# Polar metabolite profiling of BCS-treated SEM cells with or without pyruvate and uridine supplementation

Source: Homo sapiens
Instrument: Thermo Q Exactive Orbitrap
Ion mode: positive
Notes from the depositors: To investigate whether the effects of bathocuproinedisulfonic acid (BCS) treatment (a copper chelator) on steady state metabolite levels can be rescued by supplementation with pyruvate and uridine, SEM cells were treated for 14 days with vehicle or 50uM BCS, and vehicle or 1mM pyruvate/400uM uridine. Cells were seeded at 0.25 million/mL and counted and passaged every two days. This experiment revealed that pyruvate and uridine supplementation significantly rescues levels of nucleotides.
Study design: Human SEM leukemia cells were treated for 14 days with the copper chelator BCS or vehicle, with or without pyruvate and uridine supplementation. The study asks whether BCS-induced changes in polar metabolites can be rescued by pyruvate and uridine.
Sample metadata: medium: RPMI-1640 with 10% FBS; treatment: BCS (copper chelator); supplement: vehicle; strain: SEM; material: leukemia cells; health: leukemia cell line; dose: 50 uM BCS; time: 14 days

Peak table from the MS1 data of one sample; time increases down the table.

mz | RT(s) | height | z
101.016 | 566 | 1.4e5 | -
245.112 | 566 | 1.2e5 | -
245.076 | 566 | 1.1e5 | -
203.066 | 566 | 1.1e5 | -
296.095 | 566 | 1.1e5 | -
303.081 | 566 | 1.1e5 | -
222.096 | 566 | 1.0e5 | -
333.245 | 566 | 9.0e4 | -
182.026 | 566 | 8.9e4 | -
72.044 | 566 | 8.2e4 | -
164.055 | 566 | 7.8e4 | -
304.112 | 566 | 7.2e4 | -
263.073 | 567 | 6.5e5 | -
76.039 | 567 | 5.1e5 | -
212.052 | 567 | 4.7e5 | -
461.014 | 567 | 3.0e5 | -
333.101 | 567 | 2.9e5 | -
294.081 | 567 | 2.8e5 | -
281.060 | 567 | 2.5e5 | -
233.026 | 567 | 2.5e5 | -
172.060 | 567 | 2.4e5 | -
234.076 | 567 | 2.3e5 | -
239.065 | 567 | 2.0e5 | -
214.031 | 567 | 1.7e5 | -
301.051 | 567 | 1.7e5 | -
323.106 | 567 | 1.6e5 | -
417.042 | 567 | 1.5e5 | -
450.102 | 567 | 1.4e5 | -
134.044 | 567 | 1.3e5 | -
178.070 | 567 | 1.2e5 | -
456.058 | 567 | 1.0e5 | -
138.055 | 567 | 1.0e5 | -
460.018 | 567 | 9.7e4 | -
128.034 | 567 | 9.2e4 | -
255.058 | 567 | 8.6e4 | -
240.107 | 567 | 8.3e4 | -
154.049 | 567 | 6.6e4 | -
392.061 | 567 | 6.3e4 | -
185.128 | 567 | 6.2e4 | -
88.112 | 569 | 5.1e5 | -
250.091 | 569 | 2.8e5 | -
96.044 | 569 | 2.2e5 | -
364.103 | 569 | 1.9e5 | -
290.066 | 569 | 1.4e5 | -
427.097 | 569 | 1.3e5 | -
160.060 | 569 | 9.7e4 | -
145.049 | 569 | 9.6e4 | -
128.070 | 569 | 9.2e4 | -
248.034 | 569 | 8.6e4 | -
126.055 | 569 | 8.6e4 | -
168.123 | 569 | 6.8e4 | -
127.039 | 569 | 5.9e4 | -
361.181 | 570 | 5.3e5 | -
508.108 | 570 | 4.7e5 | -
101.059 | 570 | 2.4e5 | -
177.159 | 570 | 1.0e5 | -
507.111 | 570 | 9.4e4 | -
143.056 | 570 | 8.8e4 | -
221.002 | 570 | 8.3e4 | -
361.170 | 570 | 8.2e4 | -
461.356 | 570 | 6.9e4 | -
647.452 | 570 | 5.6e4 | -
81.044 | 570 | 5.0e4 | -
666.128 | 572 | 5.3e5 | 1
302.096 | 572 | 2.1e5 | -
100.075 | 572 | 1.7e5 | -
120.044 | 572 | 1.4e5 | -
688.105 | 572 | 7.8e4 | -
190.049 | 572 | 6.9e4 | -
222.112 | 572 | 5.8e4 | -
267.097 | 573 | 4.5e5 | -
227.113 | 573 | 3.8e5 | -
148.052 | 573 | 3.7e5 | -
175.071 | 573 | 1.0e5 | -
680.470 | 573 | 7.8e4 | -
274.273 | 573 | 6.1e4 | -
249.184 | 573 | 6.0e4 | -
157.169 | 573 | 5.4e4 | -
130.043 | 574 | 3.0e5 | -
148.010 | 574 | 1.7e5 | -
255.008 | 574 | 9.2e4 | -
141.138 | 574 | 8.2e4 | -
139.050 | 574 | 7.6e4 | -
150.076 | 574 | 7.5e4 | -
87.104 | 574 | 7.0e4 | -
367.091 | 574 | 5.5e4 | -
129.102 | 576 | 3.3e5 | -
148.014 | 576 | 2.5e5 | -
148.049 | 576 | 2.4e5 | -
358.070 | 576 | 2.3e5 | -
509.111 | 576 | 1.6e5 | -
79.043 | 576 | 1.3e5 | -
85.051 | 576 | 1.0e5 | -
229.198 | 576 | 1.0e5 | -
544.173 | 576 | 9.6e4 | -
234.096 | 576 | 9.4e4 | -
85.028 | 577 | 3.1e5 | -
192.024 | 577 | 2.9e5 | -
479.129 | 577 | 2.1e5 | -
226.037 | 577 | 2.0e5 | -
